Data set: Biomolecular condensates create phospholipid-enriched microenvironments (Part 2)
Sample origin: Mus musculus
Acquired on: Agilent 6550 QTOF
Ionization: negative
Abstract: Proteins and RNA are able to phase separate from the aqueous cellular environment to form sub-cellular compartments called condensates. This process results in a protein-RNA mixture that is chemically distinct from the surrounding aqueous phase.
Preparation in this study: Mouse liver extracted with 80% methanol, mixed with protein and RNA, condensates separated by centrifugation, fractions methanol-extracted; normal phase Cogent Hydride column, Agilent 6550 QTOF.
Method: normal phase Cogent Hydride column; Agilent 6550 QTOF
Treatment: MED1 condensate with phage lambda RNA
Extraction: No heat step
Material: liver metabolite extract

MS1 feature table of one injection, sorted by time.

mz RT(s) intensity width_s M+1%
241.908 713 2.9e4 23 -
246.947 713 2.3e4 18 -
119.035 714 1.6e4 9 -
518.792 714 1.6e4 8 -
913.211 715 3.3e4 43 -
422.860 715 2.3e4 17 -
624.762 715 2.1e4 14 -
484.822 716 2.9e4 21 -
239.912 716 1.8e4 11 -
322.931 716 1.6e4 9 -
285.914 717 2.9e4 26 -
640.777 717 1.9e4 11 -
376.856 718 3.1e4 26 -
283.919 718 2.8e4 28 -
481.830 718 2.6e4 18 -
144.991 719 2.3e4 13 -
344.882 720 3.7e4 30 -
480.831 721 4.3e4 26 -
283.264 721 2.8e4 44 -
255.233 721 2.1e4 19 -
154.062 723 3.1e4 5 -
85.008 735 2.6e4 31 -
162.984 738 2.8e4 48 -
222.952 740 3.0e4 35 -
417.069 743 2.6e4 53 -
343.996 744 2.4e4 7 -
194.906 747 2.6e4 13 -
142.980 751 4.0e4 76 -
289.606 757 2.3e4 10 -
130.944 760 3.4e4 99 -
392.011 764 3.5e4 97 -
214.966 764 2.6e4 24 -
370.063 767 3.2e4 95 -
352.052 794 3.9e4 185 -
343.996 797 3.2e4 54 -
289.636 808 2.5e4 10 -
191.020 809 2.6e4 10 -
123.043 842 2.8e4 9 -
595.020 856 2.5e4 5 -
292.891 873 2.6e4 6 -
96.976 891 2.7e4 8 -
289.650 899 2.5e4 9 -
292.892 905 2.6e4 8 -
154.950 916 2.7e4 27 -
316.117 918 4.2e4 7 -
595.019 957 3.3e4 187 -
292.892 972 3.0e4 58 -
440.873 977 2.7e4 18 -
246.941 980 2.6e4 16 -
483.883 983 2.6e4 11 -
288.951 999 3.3e4 257 -
607.132 1006 4.0e4 279 -
588.854 1039 2.6e4 15 -
123.013 1046 2.5e4 14 -
637.089 1057 4.1e4 39 -
595.019 1099 2.6e4 6 -
588.854 1100 3.0e4 61 -
485.880 1110 2.7e4 26 -
382.904 1116 2.6e4 8 -
288.951 1124 2.6e4 15 -
485.880 1126 2.5e4 17 -
357.029 1136 2.9e4 52 -
259.921 1144 2.5e4 4 -
145.540 1146 3.0e4 163 -
123.013 1151 3.1e4 437 -
76.970 1152 3.4e4 516 -
288.951 1156 2.4e4 6 -
173.958 1161 2.7e4 43 -
292.946 1190 2.6e4 11 -
156.003 1200 2.5e4 18 -
233.925 1201 2.7e4 22 -
173.958 1205 2.6e4 23 -
194.906 1302 3.2e4 328 -
545.848 1306 2.4e4 7 -
289.951 1315 2.1e4 8 -
145.540 1322 2.2e4 7 -
136.992 1355 1.8e4 108 -
289.951 1359 2.3e4 134 -
466.870 1367 2.3e4 92 -
426.884 1368 1.7e4 30 -
426.907 1368 1.3e4 30 -
552.863 1369 1.7e4 71 -
449.903 1369 1.5e4 96 -
418.878 1370 1.8e4 59 -
440.382 1370 1.7e4 75 -
366.928 1371 2.8e4 125 -
375.396 1371 1.8e4 73 -
553.863 1371 1.8e4 68 -
410.935 1371 1.4e4 82 -
398.865 1371 1.2e4 34 -
635.333 1371 1.0e4 18 105
665.835 1372 4.1e4 125 -
605.861 1372 2.7e4 93 -
479.872 1372 1.8e4 77 -
157.001 1372 1.7e4 98 -
595.844 1372 1.2e4 47 94
661.839 1372 1.2e4 65 -
606.347 1372 1.1e4 40 -
455.889 1373 2.7e4 113 -
558.863 1373 2.5e4 97 -
449.387 1373 1.7e4 70 -
465.873 1373 1.6e4 83 -
592.851 1373 1.5e4 65 -
448.891 1373 1.4e4 39 -
751.802 1373 1.4e4 64 -
414.878 1373 1.3e4 61 -
502.373 1373 1.3e4 52 -
388.395 1373 1.1e4 39 -
467.870 1373 1.1e4 24 -
622.830 1373 9.9e3 31 -
648.331 1373 8.3e3 16 -
232.980 1374 3.8e4 165 -
293.892 1374 3.6e4 167 -
647.826 1374 3.5e4 108 -
427.383 1374 2.5e4 84 -
353.910 1374 2.3e4 99 -
576.873 1374 2.3e4 93 44
649.823 1374 2.3e4 80 64
769.809 1374 2.3e4 75 -
664.838 1374 2.3e4 82 -
591.852 1374 2.1e4 83 -
509.879 1374 2.0e4 98 -
395.870 1374 1.8e4 28 -
542.855 1374 1.7e4 74 -
569.848 1374 1.7e4 77 -
428.382 1374 1.5e4 75 -
662.837 1374 1.4e4 71 -
502.882 1374 1.1e4 55 -
711.835 1374 1.0e4 40 -
247.941 1375 4.0e4 136 -
795.805 1375 3.5e4 115 -
694.827 1375 2.7e4 98 -
603.868 1375 2.5e4 101 -
560.864 1375 2.3e4 88 -
285.960 1375 2.1e4 66 -
501.374 1375 1.9e4 72 -
668.830 1375 1.6e4 66 -
438.882 1375 1.6e4 80 -
492.369 1375 1.6e4 58 -
814.810 1375 1.4e4 69 -
291.948 1375 1.4e4 89 -
200.953 1375 1.3e4 86 -
812.812 1375 1.3e4 69 -
900.777 1375 1.3e4 68 -
324.918 1375 1.3e4 81 -
376.395 1375 1.1e4 57 -
717.827 1375 1.1e4 60 -
615.849 1375 1.0e4 54 -
772.805 1375 9.9e3 31 -
750.807 1375 8.7e3 21 -
517.857 1375 8.6e3 15 -
666.832 1376 4.4e4 141 -
174.956 1376 4.2e4 219 -
361.899 1376 3.6e4 125 -
248.939 1376 3.2e4 129 -
294.890 1376 2.9e4 130 -
606.862 1376 2.4e4 94 -
570.845 1376 2.0e4 84 -
392.929 1376 2.0e4 98 -
557.865 1376 1.7e4 78 -
646.830 1376 1.4e4 66 -
663.839 1376 1.3e4 69 -
616.877 1376 1.2e4 9 -
704.846 1376 1.2e4 68 -
673.825 1376 1.1e4 43 -
560.368 1376 8.9e3 21 -
134.993 1376 8.4e3 11 -
314.904 1376 7.9e3 17 -
453.892 1377 3.8e4 126 -
487.878 1377 3.0e4 97 -
188.972 1377 2.6e4 123 -
318.889 1377 2.3e4 99 -
705.845 1377 2.1e4 91 -
564.856 1377 1.9e4 71 -
680.846 1377 1.8e4 78 -
381.977 1377 1.5e4 87 -
752.800 1377 1.5e4 66 68
366.891 1377 1.5e4 62 -
418.378 1377 1.3e4 54 -
261.919 1377 1.2e4 71 -
532.356 1377 8.8e3 19 105
397.399 1377 8.7e3 21 -
708.325 1377 8.6e3 9 -
340.898 1377 8.4e3 16 -
434.390 1377 8.2e3 22 -
658.836 1377 8.1e3 16 -
412.884 1377 7.8e3 11 -
363.933 1378 3.9e4 156 -
796.803 1378 3.5e4 117 63
453.999 1378 3.4e4 137 -
168.964 1378 3.3e4 161 -
563.858 1378 3.1e4 103 -
376.910 1378 2.9e4 119 -
512.910 1378 2.7e4 115 -
706.843 1378 2.5e4 99 -
306.962 1378 2.5e4 107 -
456.888 1378 2.2e4 89 -
375.904 1378 2.1e4 96 -
496.902 1378 2.0e4 92 -
710.836 1378 1.8e4 71 -
